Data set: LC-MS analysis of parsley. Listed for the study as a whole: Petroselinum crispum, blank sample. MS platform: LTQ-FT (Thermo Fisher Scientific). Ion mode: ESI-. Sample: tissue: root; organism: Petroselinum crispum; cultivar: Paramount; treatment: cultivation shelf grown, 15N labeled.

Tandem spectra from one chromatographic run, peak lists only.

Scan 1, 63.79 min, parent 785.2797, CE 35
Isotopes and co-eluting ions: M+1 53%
mass/charge Abundance %
-----------------------
   241.2228           5
   257.0791           7
   379.1810           5
   403.2617           5
   421.1656          10
   429.2454           5
   447.3693           5
   454.2821          44
   457.2544           6
   477.3990           7
   491.2479          36
   509.2175          38
   510.1862           8
   533.4129          22
   551.1232           8
   603.2237           6
   621.4410          12
   637.3016          13
   655.4069          38
   709.1720           5
   733.1421          34
   741.1724           6
   748.4152           9
   749.3472          22
   751.2281          17
   762.1703           9
   766.7955          23
   767.4262         100

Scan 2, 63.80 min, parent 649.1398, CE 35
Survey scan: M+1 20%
mass/charge Abundance %
-----------------------
   391.0513           8
   453.8954           6
   461.4505           8
   473.3937           6
   487.4792           6
   523.0403           8
   547.5164           7
   576.9871           6
   603.3851           7
   605.2134         100
   612.4516           7
   631.4024          10
   632.1835           6

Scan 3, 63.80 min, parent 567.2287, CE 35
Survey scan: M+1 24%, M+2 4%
mass/charge Abundance %
-----------------------
   169.0509           4
   181.1033           5
   213.1305          10
   257.1203          29
   275.1689          24
   276.2229           5
   291.0972          10
   292.2703           5
   293.3143          10
   309.1658          59
   310.1676          58
   311.1872         100
   369.4101           6
   387.7388           4
   415.1369           4
   439.2690           6
   473.2862           4
   516.9341           7
   523.1717           4
   525.2354           5
   534.5609           5
   551.4227          12

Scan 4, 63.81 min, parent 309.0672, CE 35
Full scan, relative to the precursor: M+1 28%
mass/charge Abundance %
-----------------------
   129.0505          14
   145.0464           8
   160.9789          11
   179.0634           6
   181.0223           8
   257.1531          87
   275.1371         100
   291.1132          67

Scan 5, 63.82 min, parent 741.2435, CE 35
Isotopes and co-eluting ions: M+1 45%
mass/charge Abundance %
-----------------------
   243.1756          13
   292.3013           7
   308.9603          11
   311.3143           9
   325.0400          11
   329.3538          11
   355.0087           9
   363.2158          12
   371.2762           6
   389.1266           9
   399.2393           8
   406.3216           7
   407.2414          71
   433.0526           8
   451.2423         100
   509.2258           6
   525.2714          14
   535.0615           6
   551.1533          14
   573.1848          18
   613.3905           6
   647.1623          11
   653.1816           6
   681.4304           9
   698.3937           6
   699.3837          49
   713.2674          10
   725.2145          41

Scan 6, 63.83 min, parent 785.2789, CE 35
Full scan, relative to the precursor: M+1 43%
mass/charge Abundance %
-----------------------
   257.0430           5
   376.0146           9
   413.2876           4
   421.1735           6
   429.2061           5
   447.2391           9
   454.2645          19
   455.3356           6
   457.4489           4
   490.1365           6
   491.2206          25
   508.3378           7
   509.2604          40
   509.9369           6
   532.8130           6
   533.4280          33
   551.4050           7
   567.2093           5
   621.3814          14
   655.4210          28
   689.4764           8
   723.4240           7
   733.3666          21
   741.3793           6
   749.2856          24
   751.3276          36
   766.9081          33
   767.5352         100

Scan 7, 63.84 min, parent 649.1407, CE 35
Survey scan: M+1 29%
mass/charge Abundance %
-----------------------
   451.3109           9
   595.9706           7
   603.1966           5
   605.2441         100
   631.1037          12

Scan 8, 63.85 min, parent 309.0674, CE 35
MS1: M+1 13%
mass/charge Abundance %
-----------------------
   129.0108          10
   145.0175           7
   161.0040          12
   178.9792           8
   181.0644           8
   213.0872           6
   257.1232          90
   275.0620         100
   291.0479          80

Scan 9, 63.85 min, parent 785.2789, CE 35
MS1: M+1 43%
mass/charge Abundance %
-----------------------
   257.1394          12
   421.0882          10
   454.2067          13
   456.3184          42
   457.3834          17
   458.4163          13
   491.1163          23
   492.3808          19
   509.2940          59
   510.2877          26
   533.2781          40
   534.2611          26
   567.1513          14
   617.9670          17
   621.4365          15
   622.4391          13
   655.6557          26
   656.3780          15
   710.3328          10
   716.4315          13
   734.3398          39
   741.3942          12
   749.4180          21
   750.3053          16
   751.3185          50
   752.3194          27
   767.4081          96
   768.3510         100

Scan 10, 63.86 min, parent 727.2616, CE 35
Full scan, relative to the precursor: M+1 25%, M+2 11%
mass/charge Abundance %
-----------------------
   243.1821           8
   259.1035          11
   279.1071           5
   355.2626           7
   363.2206          11
   373.3970          14
   388.4180           7
   389.2435           6
   406.2610          18
   407.3470          74
   433.0810           8
   441.2649           6
   450.9468          10
   513.2588           7
   519.3426           7
   530.7789           8
   565.3916          11
   575.6470           5
   609.1942          12
   648.3649           9
   649.3094           7
   653.5987          14
   665.5506           6
   682.1042           6
   683.3257         100
   690.9315           5
   708.3439           5
   709.3145          47

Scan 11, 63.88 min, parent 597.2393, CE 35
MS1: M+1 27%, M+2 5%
mass/charge Abundance %
-----------------------
   213.0383           5
   257.0649          39
   274.0503           7
   275.2009          71
   283.0699           6
   321.2628         100
   339.1860           5
   357.2628           6
   365.1055           5
   389.2971           8
   403.1755           8
   467.1863          13
   487.4255           9
   547.4480           4
   551.7039           6
   553.2875           6
   565.3818          15
   578.0114           4
   579.2537          29

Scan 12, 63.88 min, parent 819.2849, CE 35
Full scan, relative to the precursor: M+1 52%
mass/charge Abundance %
-----------------------
   345.0366           6
   377.3443           5
   387.4196           5
   421.1688           6
   447.2820           6
   457.2977           7
   465.1604           8
   475.3505          10
   489.4020           5
   491.1375          25
   507.3039          10
   508.5915          10
   509.3762          40
   523.2469          12
   540.4640          32
   541.2640          93
   542.0693           5
   543.3098          18
   625.1749           6
   667.2048           5
   709.5239           7
   767.4756          11
   783.3853           7
   785.5239           7
   800.6042          13
   801.2963         100

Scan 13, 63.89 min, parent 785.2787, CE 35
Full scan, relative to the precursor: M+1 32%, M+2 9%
mass/charge Abundance %
-----------------------
   257.2154           5
   388.3198           6
   421.1753          11
   454.3133           9
   455.2484          14
   456.2348          13
   490.5255           5
   491.3149          18
   509.1389          39
   510.3255          15
   511.3104           9
   533.2510          14
   534.3513           9
   621.5198          12
   622.4636          12
   637.4726           7
   655.4766           7
   656.2951          13
   733.3077          13
   734.2484          16
   741.2198           7
   742.5679           8
   748.0161          12
   750.5729          19
   751.4042          13
   752.4006          23
   767.3118          59
   768.3602         100

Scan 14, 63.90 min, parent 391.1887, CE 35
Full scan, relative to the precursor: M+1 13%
mass/charge Abundance %
-----------------------
   132.9308          24
   151.1022           6
   191.2016          17
   205.0703          13
   209.1421           5
   229.0468           6
   231.1488           5
   247.2088          14
   257.2043          17
   275.2185         100
   285.1776           7
   289.0825          13
   292.9399           5
   303.2326          14
   319.2379           6
   327.3567           8
   345.2715          69
   347.2164          32
   348.2425           4
   355.7493          10
   372.3682          11
   373.3689          40

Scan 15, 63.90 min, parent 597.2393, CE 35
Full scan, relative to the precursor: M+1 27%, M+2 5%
mass/charge Abundance %
-----------------------
   207.0917           5
   212.9892           7
   214.2264           5
   257.0883          54
   258.1862          11
   275.2195          65
   276.1431          33
   307.9508           4
   321.2272         100
   322.2755          48
   357.3414           7
   433.3765           7
   435.2406           5
   451.2867           5
   467.1492          22
   476.3207           6
   502.1383           5
   510.2462           7
   521.3605           6
   534.3381           5
   546.2883           5
   552.2288           4
   553.3774           4
   562.0340           5
   565.0218           5
   566.3731          19
   579.2563          43
   580.3716          21

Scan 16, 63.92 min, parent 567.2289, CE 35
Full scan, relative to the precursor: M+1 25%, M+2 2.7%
mass/charge Abundance %
-----------------------
   257.0333          15
   275.1697          16
   291.0934          11
   309.1725         100
   549.3802           6

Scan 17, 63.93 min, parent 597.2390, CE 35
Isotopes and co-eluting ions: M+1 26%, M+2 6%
mass/charge Abundance %
-----------------------
   181.0488           5
   213.2262           6
   257.1346          30
   275.1347          69
   283.2010           7
   291.2368           5
   321.2954         100
   327.1172           6
   357.2336          10
   389.3076          10
   433.3843           5
   451.1061           4
   467.2401          12
   535.2967           6
   551.0220           4
   553.3019          10
   563.4620           6
   565.2138          18
   579.2357          27

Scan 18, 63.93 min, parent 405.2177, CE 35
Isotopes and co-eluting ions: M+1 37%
mass/charge Abundance %
-----------------------
   128.9567           5
   146.9282           7
   167.1758           5
   189.1029          15
   191.0970         100
   195.0727           4
   218.9399           6
   231.2290           4
   233.1655          25
   247.2854           6
   257.2582           9
   259.1549           7
   262.0144           5
   275.2241          18
   277.2272          11
   299.2788           4
   317.3230           5
   341.2422          13
   343.2504          37
   349.4316           8
   359.2957          54
   361.2140          67
   387.2873          21

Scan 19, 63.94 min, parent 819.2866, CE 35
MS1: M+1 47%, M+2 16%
mass/charge Abundance %
-----------------------
   257.2842           5
   351.4200          13
   387.3505           7
   413.2611           5
   421.3147          12
   426.2810           5
   447.2541           4
   475.1338           7
   479.2772           4
   491.1672           9
   492.1516           8
   507.1565          19
   508.0446           5
   509.3301          54
   523.2091          13
   540.1150          24
   541.2277         100
   543.1849          32
   651.1717           4
   671.5075           6
   689.2329           4
   695.5203           5
   731.0552           7
   783.0226          13
   785.3777           6
   791.4337           5
   800.5060          22
   801.3410          50

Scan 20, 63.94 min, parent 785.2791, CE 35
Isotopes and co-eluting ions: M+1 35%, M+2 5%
mass/charge Abundance %
-----------------------
   327.3311           8
   421.1553          13
   446.1158           7
   447.2081          13
   448.2019          10
   454.3387          16
   455.1193          14
   456.2261          23
   457.1819          12
   465.2166           9
   476.1719           9
   491.1000          17
   492.2210          12
   509.2693          40
   510.2263          27
   533.8049           8
   534.4146          12
   552.3360          21
   620.3721           9
   622.3881          10
   656.4817           7
   690.3509          16
   733.2314           9
   734.3159          25
   750.2747          12
   752.3787          14
   767.5497          50
   768.4106         100

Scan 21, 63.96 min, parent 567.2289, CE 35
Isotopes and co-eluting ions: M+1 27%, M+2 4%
mass/charge Abundance %
-----------------------
   257.0975          14
   275.1585          18
   291.1035           8
   309.2097         100
   523.2352           5
   549.2429           7

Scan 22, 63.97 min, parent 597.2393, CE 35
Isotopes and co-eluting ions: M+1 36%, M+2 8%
mass/charge Abundance %
-----------------------
   180.9545           7
   257.1336          31
   275.1308          69
   289.1807           6
   307.2175           5
   309.3068           5
   321.2441         100
   322.1899           4
   389.3812           4
   467.2190           6
   487.4023           5
   553.0965           7
   565.1932          25
   579.3840          35

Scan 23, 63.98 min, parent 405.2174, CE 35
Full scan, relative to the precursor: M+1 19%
mass/charge Abundance %
-----------------------
   167.1182           6
   189.0638          15
   191.1310         100
   203.0650           4
   233.0344          25
   247.2366           6
   257.1551           7
   262.0349           9
   275.2462          23
   277.2578           8
   299.3654          12
   317.3831           9
   341.3618           8
   343.2733          36
   359.2202          46
   361.3197          67
   387.2315          27

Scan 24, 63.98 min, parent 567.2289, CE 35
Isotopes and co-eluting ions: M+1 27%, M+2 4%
mass/charge Abundance %
-----------------------
   257.0264          21
   258.0889           6
   275.1780          12
   276.1493           6
   291.2330           5
   309.2134         100
   310.1962          31
   437.9905           6
   522.7021           5
   548.5038           4
   549.6530          13
   550.3643          14

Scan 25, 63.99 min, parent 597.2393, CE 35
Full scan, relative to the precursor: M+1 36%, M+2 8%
mass/charge Abundance %
-----------------------
   213.1179          13
   257.2389          23
   258.0993          19
   267.9321           4
   275.1862          71
   276.1126          14
   301.9759           4
   321.2450         100
   322.3352          31
   417.2993           6
   427.9228           6
   451.2268           6
   461.1566           5
   468.5448           6
   488.0892           5
   551.5620           4
   554.1769          12
   554.8606           7
   565.4140           6
   566.0989           8
   579.2643          39
   580.3710          41

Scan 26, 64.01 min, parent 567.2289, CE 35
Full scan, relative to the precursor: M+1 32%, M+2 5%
mass/charge Abundance %
-----------------------
   257.1362          17
   275.1088          17
   291.1930           9
   309.0864         100
   549.3132          11

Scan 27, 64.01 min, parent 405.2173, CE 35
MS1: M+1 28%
mass/charge Abundance %
-----------------------
   167.1145           7
   189.1286           9
   191.0840         100
   203.1931           5
   233.2198          18
   247.1927           5
   257.3026           7
   259.2346           6
   275.2503          16
   277.3007           7
   299.3159           8
   317.3862           9
   341.3116           9
   343.3559          33
   349.3467           5
   359.2735          35
   361.2781          49
   387.2647          14

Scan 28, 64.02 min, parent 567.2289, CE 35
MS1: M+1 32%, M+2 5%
mass/charge Abundance %
-----------------------
   249.1255           4
   256.9881           5
   258.1722           9
   275.1819          29
   276.0930          22
   277.2844           7
   291.1902          11
   309.1056         100
   310.0847          64
   333.1838           6
   392.6951           5
   437.6843           8
   450.3373           7
   472.2072           5
   472.9119           6
   479.1628           4
   506.4275           5
   521.8107           6
   523.8544          15
   524.5116          11
   532.1621          21
   546.6101           4
   550.2397          37
   550.8746           6

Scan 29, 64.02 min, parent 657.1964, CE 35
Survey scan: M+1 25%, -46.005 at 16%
mass/charge Abundance %
-----------------------
   315.1504           5
   319.2565           5
   363.1602           9
   383.1037           7
   415.4376           5
   443.4411           8
   448.1356           5
   449.2029           6
   487.1545          12
   488.7473           8
   502.6006           4
   503.3827         100
   521.0104          26
   557.5851          10
   561.1634           5
   581.4462           7
   585.3204           5
   611.0829          15
   613.4487           5
   638.2336           5
   639.4949          14

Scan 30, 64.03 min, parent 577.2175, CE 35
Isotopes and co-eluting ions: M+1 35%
mass/charge Abundance %
-----------------------
   209.1037           9
   283.3278           6
   345.0366           8
   359.3962           6
   370.9193          14
   373.3386           6
   399.2823          12
   401.3431           6
   403.1954          96
   407.2204           7
   415.1454           6
   433.2368           8
   441.3495          42
   455.3143          26
   459.1890          10
   471.1922           9
   485.4777           6
   499.2590          16
   501.3799           9
   515.3902          83
   531.1834          11
   532.2849           6
   533.3141          22
   546.9993           6
   549.3640          10
   557.3543           9
   558.4226           9
   559.2831         100

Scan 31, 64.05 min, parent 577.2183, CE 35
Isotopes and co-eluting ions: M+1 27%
mass/charge Abundance %
-----------------------
   208.9098           6
   217.7628           4
   285.2429           5
   403.3015         100
   441.2909          23
   455.2745          26
   457.1011          10
   459.1761          14
   471.3427           5
   481.3842           5
   484.8685           9
   489.4018           6
   499.1539           7
   515.4193          56
   517.3271          13
   530.6450          10
   531.6777           6
   533.1254           8
   541.2169           8
   559.1423          70

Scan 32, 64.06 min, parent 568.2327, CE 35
mass/charge Abundance %
-----------------------
   180.8678           6
   181.9786          10
   214.2045           6
   257.0983           4
   258.1123           8
   275.1550          25
   276.2598          16
   277.2516           5
   278.1355          12
   290.0977           4
   291.1789          20
   292.2586           7
   309.1331         100
   310.2517          82
   322.1012           5
   382.3434           8
   497.1124           8
   521.6049          13
   522.2583           4
   524.3799          14
   539.1761           5
   544.9334          11
   549.2644           7
   550.2958          14

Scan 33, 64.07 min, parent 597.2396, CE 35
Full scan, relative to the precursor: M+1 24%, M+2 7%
mass/charge Abundance %
-----------------------
   179.9225           7
   181.0046           8
   257.1699          31
   274.2156           5
   275.1557          83
   276.0831          33
   321.2678         100
   322.1925          41
   345.3770           6
   389.4386           5
   401.2893           4
   405.9567           5
   445.8640           5
   451.4871           7
   452.3351           4
   454.8735           5
   467.0765          10
   468.5669           7
   513.4741           5
   517.2615          15
   535.3570           5
   552.2982           6
   553.5167          15
   554.4844          14
   564.2278           5
   566.1691          31
   579.0977          23
   580.1804          45

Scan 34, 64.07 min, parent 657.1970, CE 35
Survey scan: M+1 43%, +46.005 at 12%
mass/charge Abundance %
-----------------------
   250.9231          20
   307.3170          11
   331.3997          11
   365.1860          11
   419.1303          15
   501.4097          10
   503.7473         100
   504.4221         100
   521.2253          19
   522.0549          27
   525.5214          22
   547.6840           6
   571.2854          10
   584.3380          12
   585.2667           9
   590.1686           9
   591.8500          23
   611.8561          42
   612.7085          39
   613.7542          27
   614.6204          14
   615.2687          19
   637.2116          27
   639.3267          76
   640.1803          72
   643.3709          14

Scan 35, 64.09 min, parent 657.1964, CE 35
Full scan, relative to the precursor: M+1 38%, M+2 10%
mass/charge Abundance %
-----------------------
   483.1819           8
   503.2729         100
   521.1166          29
   581.5043           5
   610.3585           4
   612.5032           5
   638.7940          11

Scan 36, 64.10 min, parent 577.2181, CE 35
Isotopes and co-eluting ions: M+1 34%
mass/charge Abundance %
-----------------------
   403.2984         100
   441.2123           4
   457.1923           5
   459.1960          12
   498.6962           4
   499.5685          10
   515.3181          37
   532.8711           8
   541.2136           6
   559.2373          76
   560.2366           5

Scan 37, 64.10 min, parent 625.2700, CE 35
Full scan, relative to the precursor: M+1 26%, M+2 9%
mass/charge Abundance %
-----------------------
   187.0687           6
   297.1545           5
   315.2018          17
   333.2205          10
   348.9807          11
   367.2929         100
   545.2358           4
   616.1357           5

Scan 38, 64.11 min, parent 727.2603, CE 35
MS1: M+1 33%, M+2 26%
mass/charge Abundance %
-----------------------
   243.1058          14
   259.2018          12
   275.2027          28
   309.3398          17
   329.1739          14
   355.3397          20
   363.3301          11
   372.0980          23
   373.2054          28
   407.1139          38
   433.3636          20
   450.2126          14
   451.2625         100
   503.4547          14
   565.3659          22
   597.4503          15
   605.5070          10
   609.4498          24
   631.0967          28
   649.4584          41
   653.4745          13
   665.5649          19
   683.2460          42
   691.6618          10
   693.4246          89
   695.3732          10
   708.2329          14
   709.3646          91

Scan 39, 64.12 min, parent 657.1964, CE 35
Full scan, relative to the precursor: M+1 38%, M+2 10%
mass/charge Abundance %
-----------------------
   275.0289           9
   356.0856           6
   473.3670           5
   482.3757           5
   493.1713           8
   504.2285         100
   522.1943          14
   527.3642           7
   537.1708          13
   552.4676           5
   578.0299          19
   582.8708           4
   595.7149           8
   598.4459           4
   614.1322          13
   614.7775           8
   622.0115           5
   632.7980          19
   639.7957          13

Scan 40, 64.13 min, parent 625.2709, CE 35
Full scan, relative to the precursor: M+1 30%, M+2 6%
mass/charge Abundance %
-----------------------
   315.2530           7
   333.2736           7
   349.2643           5
   367.1230         100
   607.3322           5

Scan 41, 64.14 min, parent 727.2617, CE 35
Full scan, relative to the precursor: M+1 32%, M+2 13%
mass/charge Abundance %
-----------------------
   233.0057          11
   243.1052          19
   275.1823          31
   277.2128          10
   308.9087          16
   311.1022          15
   321.0450          36
   373.2834          28
   388.1680          14
   399.2939          17
   407.1934          67
   417.1118          18
   433.1799          24
   450.6985          29
   451.3863          31
   475.2023          24
   565.3732          34
   604.5840          11
   605.6393          14
   631.3677          20
   649.3312          36
   675.3395           9
   682.5125          14
   683.3163          55
   692.8666          34
   693.4778         100
   708.5192          32
   709.3392          48

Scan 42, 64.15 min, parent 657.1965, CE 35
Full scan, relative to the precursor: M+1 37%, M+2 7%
mass/charge Abundance %
-----------------------
   317.2864           5
   383.0583          14
   466.0817           6
   503.3475          18
   504.3510         100
   522.3511          20
   557.5040           6
   559.9683           7
   566.3356           5
   567.1762           5
   569.6802           5
   586.4531          14
   591.0735           4
   593.6592          12
   595.4022           9
   597.4614          17
   612.5157           6
   613.2870          13
   614.4854           6
   619.9348           6
   621.7087          16
   622.3641           6
   635.0181           5
   639.7021          13
   640.7325          11

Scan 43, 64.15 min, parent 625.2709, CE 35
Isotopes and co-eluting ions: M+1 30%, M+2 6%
mass/charge Abundance %
-----------------------
   187.1236           5
   271.2678           6
   315.1879          19
   333.1834          12
   349.2469          11
   367.2119         100
   368.2729          31
   563.2985          10
   607.4299           7

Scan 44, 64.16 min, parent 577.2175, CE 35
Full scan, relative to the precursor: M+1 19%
mass/charge Abundance %
-----------------------
   290.1591          12
   331.3990           6
   397.0865           5
   399.1667           8
   402.2299           5
   403.2551          34
   404.3193         100
   411.2758           8
   430.3480           7
   432.1512          15
   441.8059          12
   446.3633          11
   458.1181           9
   460.3151          32
   483.5168          15
   497.2779          13
   500.4155           6
   515.6014           9
   516.5541          12
   529.1069          10
   532.1907          11
   533.4721           7
   541.7149           8
   545.5246          16
   558.4920          14
   559.2792          13
   560.3546          86
   562.5625          12

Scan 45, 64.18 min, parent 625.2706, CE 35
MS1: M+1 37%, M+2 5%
mass/charge Abundance %
-----------------------
   315.2566           9
   333.2245           7
   367.1157         100

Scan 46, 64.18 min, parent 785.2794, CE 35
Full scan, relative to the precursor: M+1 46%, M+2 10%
mass/charge Abundance %
-----------------------
   257.1331          13
   291.2301          10
   309.1903          10
   327.1569          11
   379.1838          29
   387.1418           7
   395.1560           6
   421.0439           7
   439.1839           7
   447.1970          13
   454.2399          40
   455.3209           7
   456.2792           9
   457.2308          11
   490.3535           7
   491.2411          54
   508.1084          13
   509.2511          84
   543.1633           7
   621.3074          10
   655.2299          25
   689.4240          10
   733.1982          22
   741.3660           8
   749.2339          11
   751.3936          34
   766.6375          26
   767.4398         100

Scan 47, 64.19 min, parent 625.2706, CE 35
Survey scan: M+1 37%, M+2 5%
mass/charge Abundance %
-----------------------
   315.2637           9
   333.2413           6
   367.1842         100
   368.1750          33
   563.3706           4

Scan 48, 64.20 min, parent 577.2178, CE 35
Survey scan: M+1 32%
mass/charge Abundance %
-----------------------
   219.7520          17
   238.2821           6
   257.1426           7
   261.9901          11
   403.4116          27
   404.2798         100
   415.0002          25
   432.1757           7
   456.3880          10
   458.0748          17
   459.6619          24
   460.3115          20
   462.0937           9
   474.3727           9
   482.2933          21
   483.3985           6
   494.8012          11
   504.3071           6
   516.5103          17
   532.0264          11
   532.7542          14
   534.3563          30
   542.3515          13
   546.7237          15
   549.7431          19
   559.2770          16
   560.4916          21
   568.9886           6

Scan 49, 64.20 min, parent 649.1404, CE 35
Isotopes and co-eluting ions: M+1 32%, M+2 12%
mass/charge Abundance %
-----------------------
   237.2712           5
   345.2313           6
   389.2050          11
   391.2609          16
   473.1165           4
   603.1708          15
   603.9358           8
   605.3147         100
   631.1121          18

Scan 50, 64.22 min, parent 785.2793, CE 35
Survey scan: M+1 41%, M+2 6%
mass/charge Abundance %
-----------------------
   257.1365          10
   291.1416          12
   309.1522          11
   327.1904           9
   361.1517           5
   378.3486           7
   379.2200          35
   413.3488           6
   447.2411          11
   454.2420          17
   457.2313          14
   473.3510           7
   475.2657           7
   490.3007           6
   491.1962          31
   508.1759          12
   509.2758          70
   543.4312           5
   654.8898          12
   655.5243          14
   689.4094           6
   723.2325           6
   733.2895          14
   749.4975           4
   750.8228          10
   751.5266          15
   766.6119          27
   767.3693         100

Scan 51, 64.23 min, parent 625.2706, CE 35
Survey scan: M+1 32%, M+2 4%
mass/charge Abundance %
-----------------------
   315.1857          12
   333.1776           9
   349.0706           6
   367.1292         100
   368.2052          17
   607.4188           5
